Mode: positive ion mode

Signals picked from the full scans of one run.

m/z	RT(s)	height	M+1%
171.994	385	1.6e1	-
112.514	385	5.1e0	-
763.218	385	4.3e1	-
112.014	385	2.6e1	-
159.967	386	1.6e1	-
111.517	386	1.1e1	-
100.506	386	1.4e1	-
241.885	387	1.0e1	-
130.008	388	1.7e1	-
140.995	388	6.1e0	-
145.931	388	1.3e1	-
208.944	389	7.1e0	-
1462.186	389	6.1e0	-
419.096	390	4.5e1	-
111.984	390	2.3e1	-
169.982	390	1.6e1	-
143.961	390	1.3e1	-
114.977	390	8.3e0	-
112.955	391	1.5e1	-
139.985	391	1.5e1	-
102.090	391	9.1e0	-
236.934	391	8.3e0	-
159.967	392	1.1e1	-
149.954	392	6.8e0	-
158.002	393	3.1e1	-
111.979	395	2.1e1	-
258.882	395	1.0e1	-
139.022	395	7.1e0	-
100.511	396	1.3e1	-
159.971	396	1.0e1	-
201.006	396	7.1e0	-
100.011	396	6.0e0	-
112.015	397	3.2e1	-
169.975	397	2.0e1	-
258.886	398	9.1e0	-
176.984	398	6.1e0	-
154.989	399	2.2e1	-
111.521	399	9.1e0	-
159.963	400	1.4e1	-
184.984	401	1.3e1	-
